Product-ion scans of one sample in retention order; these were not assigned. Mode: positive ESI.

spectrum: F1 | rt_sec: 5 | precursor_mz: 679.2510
pic 243.099 / 21
pic 337.104 / 557
pic 338.109 / 135
pic 365.136 / 1000
pic 366.140 / 251
pic 367.147 / 46
END

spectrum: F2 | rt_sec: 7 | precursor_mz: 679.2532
pic 337.104 / 541
pic 338.108 / 124
pic 365.137 / 1000
pic 366.139 / 289
pic 367.147 / 22
END

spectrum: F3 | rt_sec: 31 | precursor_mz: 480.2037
pic 103.054 / 21
pic 120.081 / 1000
pic 121.084 / 70
pic 131.049 / 25
pic 149.061 / 103
pic 166.087 / 921
pic 167.091 / 73
pic 337.107 / 21
END

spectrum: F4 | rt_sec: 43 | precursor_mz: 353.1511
pic 105.032 / 46
pic 112.992 / 60
pic 115.008 / 76
pic 131.002 / 135
pic 133.018 / 124
pic 136.073 / 31
pic 141.092 / 31
pic 147.031 / 63
pic 149.013 / 73
pic 151.029 / 207
pic 157.084 / 83
pic 165.048 / 63
pic 167.023 / 35
pic 169.036 / 34
pic 171.034 / 54
pic 173.051 / 89
pic 179.000 / 33
pic 189.045 / 301
pic 191.060 / 622
pic 192.065 / 30
pic 193.072 / 33
pic 206.114 / 29
pic 207.054 / 395
pic 208.059 / 50
pic 209.071 / 1000
pic 219.056 / 872
pic 220.059 / 33
pic 221.078 / 31
pic 223.047 / 33
pic 233.078 / 31
pic 237.019 / 31
pic 237.066 / 964
pic 238.072 / 67
pic 239.068 / 33
pic 307.144 / 67
pic 351.216 / 53
END

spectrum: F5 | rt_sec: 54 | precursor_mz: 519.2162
pic 144.083 / 32
pic 146.062 / 122
pic 159.094 / 43
pic 188.072 / 1000
pic 189.075 / 91
pic 205.100 / 217
pic 206.101 / 29
pic 337.110 / 81
pic 338.109 / 27
END

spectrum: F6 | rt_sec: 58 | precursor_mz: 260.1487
pic 84.046 / 42
pic 86.098 / 21
pic 107.086 / 37
pic 109.042 / 31
pic 118.047 / 201
pic 125.098 / 72
pic 127.008 / 24
pic 127.052 / 129
pic 135.059 / 24
pic 141.025 / 22
pic 143.107 / 43
pic 144.063 / 197
pic 145.019 / 32
pic 147.033 / 20
pic 151.072 / 67
pic 153.069 / 26
pic 159.035 / 20
pic 162.082 / 129
pic 171.087 / 1000
pic 172.089 / 30
pic 173.050 / 31
pic 173.087 / 24
pic 180.092 / 611
pic 181.054 / 47
pic 181.094 / 20
pic 191.061 / 37
pic 199.066 / 185
pic 200.068 / 23
pic 217.077 / 467
pic 218.080 / 39
pic 235.088 / 73
END

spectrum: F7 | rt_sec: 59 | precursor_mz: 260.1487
pic 84.044 / 32
pic 86.097 / 30
pic 107.085 / 37
pic 109.042 / 51
pic 118.047 / 262
pic 125.098 / 111
pic 127.008 / 33
pic 127.053 / 132
pic 135.057 / 35
pic 143.107 / 55
pic 144.063 / 169
pic 145.018 / 21
pic 147.035 / 39
pic 151.072 / 102
pic 153.070 / 30
pic 155.039 / 28
pic 159.036 / 35
pic 162.082 / 117
pic 165.044 / 28
pic 171.088 / 1000
pic 172.089 / 23
pic 173.050 / 49
pic 177.046 / 30
pic 180.093 / 590
pic 181.056 / 44
pic 191.059 / 44
pic 199.066 / 251
pic 217.076 / 425
pic 218.083 / 38
pic 235.088 / 105
END

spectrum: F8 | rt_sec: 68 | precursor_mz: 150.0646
pic 77.039 / 236
pic 92.026 / 28
pic 95.049 / 305
pic 96.054 / 49
pic 105.036 / 1000
pic 106.039 / 72
END

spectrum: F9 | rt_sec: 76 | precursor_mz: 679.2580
pic 337.108 / 478
pic 338.112 / 120
pic 365.140 / 1000
pic 366.143 / 231
pic 367.145 / 39
END

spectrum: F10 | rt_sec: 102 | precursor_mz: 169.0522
pic 68.999 / 91
pic 81.034 / 43
pic 84.961 / 71
pic 96.018 / 33
pic 98.039 / 39
pic 105.048 / 27
pic 109.026 / 24
pic 109.065 / 21
pic 111.009 / 1000
pic 111.047 / 35
pic 112.011 / 41
pic 124.018 / 74
pic 126.033 / 297
pic 127.039 / 33
pic 141.057 / 258
pic 142.059 / 45
pic 153.020 / 27
pic 169.051 / 20
END

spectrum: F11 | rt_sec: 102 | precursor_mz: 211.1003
pic 84.962 / 54
pic 95.049 / 130
pic 105.036 / 1000
pic 109.078 / 106
pic 149.061 / 507
pic 165.140 / 71
pic 167.075 / 52
END

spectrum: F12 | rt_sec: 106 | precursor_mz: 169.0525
pic 68.998 / 126
pic 81.035 / 32
pic 84.962 / 27
pic 96.023 / 27
pic 97.028 / 26
pic 109.031 / 34
pic 111.009 / 1000
pic 111.047 / 25
pic 112.013 / 61
pic 124.016 / 43
pic 126.032 / 246
pic 141.057 / 299
pic 142.062 / 28
END

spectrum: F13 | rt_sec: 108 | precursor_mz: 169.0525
pic 68.998 / 152
pic 81.034 / 56
pic 84.960 / 36
pic 96.022 / 43
pic 97.029 / 33
pic 98.036 / 21
pic 109.031 / 30
pic 111.009 / 1000
pic 112.013 / 67
pic 124.018 / 48
pic 126.033 / 320
pic 127.038 / 31
pic 141.057 / 296
pic 142.060 / 25
pic 154.029 / 28
END

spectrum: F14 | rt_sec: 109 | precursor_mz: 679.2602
pic 337.111 / 461
pic 338.116 / 105
pic 339.114 / 25
pic 365.142 / 1000
pic 366.145 / 192
pic 367.148 / 30
pic 483.160 / 29
END

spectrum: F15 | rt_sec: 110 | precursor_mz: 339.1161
pic 105.034 / 421
pic 131.004 / 47
pic 141.056 / 47
pic 149.014 / 68
pic 163.078 / 182
pic 167.027 / 43
pic 169.024 / 44
pic 169.051 / 59
pic 181.056 / 68
pic 191.027 / 36
pic 233.074 / 33
pic 261.032 / 40
pic 337.110 / 1000
pic 339.117 / 41
END

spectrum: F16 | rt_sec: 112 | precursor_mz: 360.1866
pic 105.035 / 782
pic 106.038 / 82
pic 163.078 / 1000
pic 164.082 / 93
pic 167.075 / 41
pic 181.053 / 179
pic 197.057 / 42
pic 200.133 / 87
END

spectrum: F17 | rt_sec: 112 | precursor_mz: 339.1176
pic 105.035 / 287
pic 131.004 / 51
pic 149.014 / 58
pic 149.062 / 55
pic 163.079 / 284
pic 169.052 / 45
pic 179.001 / 63
pic 197.017 / 39
pic 197.139 / 44
pic 247.051 / 39
pic 337.111 / 1000
pic 339.118 / 64
END

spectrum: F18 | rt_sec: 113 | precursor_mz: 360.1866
pic 86.099 / 54
pic 105.035 / 904
pic 149.066 / 54
pic 163.080 / 1000
pic 164.080 / 105
pic 181.053 / 157
pic 200.132 / 114
pic 217.043 / 59
END

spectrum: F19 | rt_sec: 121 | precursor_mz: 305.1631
pic 105.035 / 14
pic 112.993 / 8
pic 122.038 / 16
pic 137.062 / 236
pic 138.066 / 19
pic 153.072 / 22
pic 181.069 / 17
pic 197.016 / 9
pic 215.032 / 21
pic 241.088 / 14
pic 305.163 / 1000
END

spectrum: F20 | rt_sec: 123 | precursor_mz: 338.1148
pic 105.036 / 430
pic 149.017 / 284
pic 151.011 / 217
pic 169.021 / 234
pic 179.118 / 227
pic 197.015 / 280
pic 215.030 / 196
pic 338.114 / 1000
END

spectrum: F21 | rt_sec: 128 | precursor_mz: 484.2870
pic 70.066 / 34
pic 105.039 / 31
pic 116.072 / 97
pic 143.121 / 120
pic 144.124 / 32
pic 149.061 / 33
pic 171.117 / 187
pic 172.120 / 32
pic 197.016 / 42
pic 199.111 / 49
pic 213.128 / 1000
pic 214.131 / 81
pic 215.023 / 48
pic 285.068 / 46
pic 296.167 / 41
pic 314.178 / 56
pic 337.111 / 80
pic 371.040 / 27
pic 407.063 / 37
pic 408.072 / 27
END

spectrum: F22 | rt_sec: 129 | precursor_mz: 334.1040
pic 105.035 / 245
pic 106.040 / 20
pic 149.063 / 1000
pic 150.067 / 102
END

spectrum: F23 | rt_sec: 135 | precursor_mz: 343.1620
pic 73.029 / 23
pic 95.052 / 24
pic 105.035 / 888
pic 106.039 / 61
pic 110.035 / 22
pic 125.061 / 77
pic 149.065 / 27
pic 153.058 / 298
pic 154.066 / 122
pic 163.050 / 32
pic 163.079 / 1000
pic 164.082 / 127
pic 169.055 / 22
pic 170.064 / 24
pic 179.122 / 22
pic 181.056 / 42
pic 185.085 / 422
pic 245.076 / 23
pic 341.166 / 26
pic 341.196 / 39
END

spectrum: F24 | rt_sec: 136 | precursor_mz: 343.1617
pic 105.035 / 962
pic 106.039 / 62
pic 125.061 / 74
pic 139.043 / 40
pic 149.063 / 52
pic 151.045 / 41
pic 153.059 / 293
pic 154.067 / 142
pic 163.079 / 1000
pic 164.083 / 81
pic 181.054 / 168
pic 185.085 / 396
pic 211.147 / 41
pic 341.173 / 33
END

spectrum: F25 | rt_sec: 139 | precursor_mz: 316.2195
pic 81.071 / 29
pic 102.093 / 240
pic 105.036 / 359
pic 106.039 / 24
pic 123.119 / 80
pic 149.063 / 1000
pic 150.067 / 133
pic 259.122 / 49
pic 316.220 / 45
END

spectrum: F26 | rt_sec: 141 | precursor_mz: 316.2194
pic 81.071 / 34
pic 102.093 / 307
pic 105.036 / 373
pic 106.039 / 31
pic 115.041 / 32
pic 123.119 / 113
pic 128.110 / 28
pic 149.063 / 1000
pic 150.066 / 105
pic 259.122 / 68
pic 316.220 / 59
END

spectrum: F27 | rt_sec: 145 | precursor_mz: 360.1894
pic 105.036 / 797
pic 106.040 / 49
pic 121.067 / 35
pic 130.055 / 51
pic 149.065 / 42
pic 163.079 / 1000
pic 164.081 / 78
pic 167.075 / 257
pic 181.054 / 39
END

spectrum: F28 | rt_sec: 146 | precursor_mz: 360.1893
pic 87.044 / 35
pic 105.036 / 814
pic 123.047 / 86
pic 131.089 / 35
pic 149.062 / 44
pic 163.048 / 34
pic 163.079 / 1000
pic 164.084 / 74
pic 165.057 / 42
pic 167.075 / 283
pic 181.053 / 46
pic 190.091 / 37
pic 191.076 / 99
pic 208.104 / 83
END

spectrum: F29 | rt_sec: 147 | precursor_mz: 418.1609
pic 116.075 / 35
pic 123.048 / 153
pic 139.042 / 101
pic 147.049 / 124
pic 149.017 / 40
pic 149.062 / 44
pic 151.042 / 956
pic 152.046 / 75
pic 153.059 / 69
pic 163.044 / 50
pic 165.058 / 83
pic 173.064 / 39
pic 181.055 / 76
pic 193.055 / 73
pic 207.069 / 57
pic 217.093 / 33
pic 233.086 / 35
pic 235.100 / 34
pic 285.078 / 82
pic 303.094 / 1000
pic 304.098 / 96
END

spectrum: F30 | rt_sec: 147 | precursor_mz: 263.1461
pic 70.067 / 61
pic 93.074 / 43
pic 103.056 / 161
pic 105.045 / 40
pic 116.074 / 322
pic 120.084 / 1000
pic 121.087 / 101
pic 149.016 / 58
pic 184.137 / 40
pic 197.016 / 32
pic 205.046 / 28
pic 215.032 / 39
END

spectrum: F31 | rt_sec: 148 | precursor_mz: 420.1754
pic 123.046 / 125
pic 131.004 / 33
pic 139.042 / 137
pic 147.046 / 117
pic 149.016 / 30
pic 151.042 / 1000
pic 152.045 / 43
pic 153.001 / 42
pic 153.062 / 45
pic 163.043 / 78
pic 165.059 / 116
pic 173.065 / 69
pic 175.040 / 43
pic 180.990 / 47
pic 181.056 / 84
pic 185.083 / 33
pic 193.053 / 60
pic 207.073 / 57
pic 217.086 / 33
pic 243.072 / 29
pic 251.132 / 38
pic 261.137 / 26
pic 285.074 / 47
pic 303.035 / 27
pic 303.094 / 958
pic 304.099 / 137
pic 305.096 / 34
END

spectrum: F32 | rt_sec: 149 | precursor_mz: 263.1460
pic 70.068 / 34
pic 103.056 / 146
pic 105.036 / 32
pic 116.074 / 236
pic 120.083 / 1000
pic 121.087 / 54
pic 128.065 / 50
pic 215.027 / 52
pic 229.078 / 32
END

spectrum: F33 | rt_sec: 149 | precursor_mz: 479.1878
pic 87.046 / 52
pic 97.031 / 73
pic 115.041 / 102
pic 133.053 / 54
pic 153.057 / 222
pic 154.066 / 55
pic 167.075 / 540
pic 170.062 / 167
pic 178.067 / 204
pic 181.090 / 72
pic 182.062 / 135
pic 183.067 / 55
pic 185.086 / 906
pic 186.090 / 132
pic 192.083 / 49
pic 194.062 / 706
pic 195.068 / 250
pic 197.086 / 730
pic 198.091 / 91
pic 208.077 / 56
pic 209.086 / 818
pic 210.088 / 119
pic 211.063 / 50
pic 219.111 / 68
pic 221.086 / 163
pic 223.102 / 143
pic 227.098 / 558
pic 228.100 / 51
pic 235.102 / 155
pic 236.075 / 57
pic 251.099 / 396
pic 251.131 / 1000
pic 252.137 / 171
pic 263.098 / 397
pic 281.110 / 259
pic 282.114 / 52
END

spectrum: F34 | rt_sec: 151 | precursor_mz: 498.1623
pic 87.046 / 28
pic 97.030 / 25
pic 115.040 / 43
pic 133.053 / 50
pic 153.058 / 185
pic 154.064 / 64
pic 167.075 / 42
pic 170.062 / 58
pic 185.085 / 1000
pic 186.088 / 88
pic 194.064 / 44
pic 197.086 / 65
pic 209.087 / 86
pic 210.090 / 23
pic 227.097 / 94
pic 251.099 / 35
pic 251.129 / 32
pic 259.072 / 30
pic 263.100 / 37
pic 268.076 / 38
pic 281.108 / 42
pic 317.093 / 25
pic 403.101 / 44
END

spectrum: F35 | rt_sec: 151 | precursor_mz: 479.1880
pic 85.030 / 73
pic 97.031 / 89
pic 115.043 / 100
pic 133.054 / 140
pic 137.063 / 55
pic 145.053 / 72
pic 153.060 / 163
pic 154.064 / 87
pic 167.075 / 575
pic 170.062 / 131
pic 178.068 / 234
pic 181.091 / 169
pic 182.062 / 210
pic 184.080 / 68
pic 185.085 / 843
pic 186.088 / 94
pic 194.062 / 760
pic 195.070 / 254
pic 196.074 / 55
pic 197.085 / 782
pic 198.086 / 87
pic 209.086 / 1000
pic 210.089 / 162
pic 221.088 / 134
pic 223.103 / 76
pic 227.097 / 580
pic 228.100 / 76
pic 235.104 / 107
pic 236.075 / 94
pic 251.098 / 357
pic 251.132 / 626
pic 252.132 / 58
pic 263.098 / 375
pic 264.102 / 81
pic 281.109 / 289
pic 282.111 / 57
END

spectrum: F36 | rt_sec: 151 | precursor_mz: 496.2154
pic 85.031 / 29
pic 87.046 / 20
pic 97.031 / 20
pic 115.039 / 44
pic 125.062 / 42
pic 133.053 / 21
pic 153.058 / 237
pic 154.065 / 75
pic 167.075 / 45
pic 170.061 / 57
pic 185.086 / 1000
pic 186.088 / 129
pic 194.061 / 72
pic 197.086 / 74
pic 209.086 / 127
pic 227.096 / 76
pic 235.100 / 26
pic 237.033 / 21
pic 251.099 / 21
pic 251.133 / 63
pic 259.069 / 27
pic 263.100 / 47
pic 268.077 / 61
pic 281.108 / 39
pic 283.157 / 24
pic 313.066 / 22
pic 337.115 / 38
pic 403.103 / 37
END

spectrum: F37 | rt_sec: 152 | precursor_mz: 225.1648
pic 82.065 / 35
pic 91.055 / 16
pic 95.052 / 19
pic 96.071 / 17
pic 105.036 / 48
pic 107.052 / 21
pic 109.056 / 18
pic 109.079 / 153
pic 110.084 / 36
pic 123.094 / 191
pic 124.103 / 103
pic 125.110 / 171
pic 125.137 / 15
pic 128.074 / 45
pic 135.050 / 20
pic 137.111 / 30
pic 138.118 / 18
pic 139.079 / 24
pic 149.065 / 22
pic 150.084 / 71
pic 151.043 / 18
pic 151.126 / 45
pic 152.051 / 19
pic 155.086 / 83
pic 163.044 / 37
pic 165.061 / 16
pic 167.078 / 40
pic 168.093 / 265
pic 169.094 / 24
pic 178.066 / 50
pic 179.008 / 19
pic 179.124 / 20
pic 197.015 / 27
pic 207.148 / 16
pic 215.030 / 45
pic 225.166 / 1000
END

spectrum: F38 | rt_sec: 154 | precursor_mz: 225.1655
pic 82.067 / 36
pic 95.054 / 15
pic 96.071 / 15
pic 105.037 / 24
pic 109.032 / 7
pic 109.079 / 120
pic 110.084 / 23
pic 121.068 / 10
pic 122.085 / 16
pic 123.095 / 151
pic 124.102 / 123
pic 125.110 / 106
pic 126.116 / 11
pic 128.075 / 38
pic 137.069 / 7
pic 137.094 / 8
pic 137.112 / 31
pic 149.062 / 11
pic 149.100 / 7
pic 150.083 / 62
pic 151.093 / 11
pic 151.127 / 43
pic 155.085 / 66
pic 163.042 / 13
pic 163.081 / 7
pic 165.143 / 21
pic 167.077 / 12
pic 168.093 / 285
pic 169.098 / 14
pic 178.068 / 8
pic 179.005 / 13
pic 179.159 / 19
pic 181.102 / 10
pic 197.013 / 11
pic 215.027 / 21
pic 225.166 / 1000
END

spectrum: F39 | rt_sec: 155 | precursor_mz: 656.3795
pic 143.123 / 27
pic 171.117 / 144
pic 181.101 / 23
pic 191.110 / 51
pic 195.116 / 40
pic 199.113 / 85
pic 237.128 / 26
pic 254.158 / 24
pic 272.170 / 34
pic 279.100 / 30
pic 288.164 / 248
pic 289.165 / 26
pic 296.167 / 41
pic 308.171 / 20
pic 325.195 / 28
pic 337.116 / 61
pic 338.118 / 103
pic 339.120 / 92
pic 367.207 / 33
pic 385.219 / 1000
pic 386.220 / 239
pic 387.224 / 28
pic 486.267 / 95
pic 638.370 / 36
pic 656.382 / 51
END

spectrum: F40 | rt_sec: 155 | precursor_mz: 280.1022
pic 92.052 / 371
pic 93.057 / 35
pic 95.063 / 42
pic 107.063 / 22
pic 108.047 / 603
pic 109.051 / 46
pic 110.062 / 53
pic 120.059 / 25
pic 122.074 / 84
pic 123.082 / 39
pic 124.090 / 1000
pic 125.075 / 38
pic 125.093 / 84
pic 156.016 / 491
pic 157.019 / 41
pic 158.013 / 21
pic 186.039 / 149
pic 204.050 / 632
pic 205.052 / 52
pic 206.047 / 27
pic 213.120 / 186
pic 214.123 / 31
pic 280.101 / 25
END

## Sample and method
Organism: Homo sapiens
Instrument: maXis
Study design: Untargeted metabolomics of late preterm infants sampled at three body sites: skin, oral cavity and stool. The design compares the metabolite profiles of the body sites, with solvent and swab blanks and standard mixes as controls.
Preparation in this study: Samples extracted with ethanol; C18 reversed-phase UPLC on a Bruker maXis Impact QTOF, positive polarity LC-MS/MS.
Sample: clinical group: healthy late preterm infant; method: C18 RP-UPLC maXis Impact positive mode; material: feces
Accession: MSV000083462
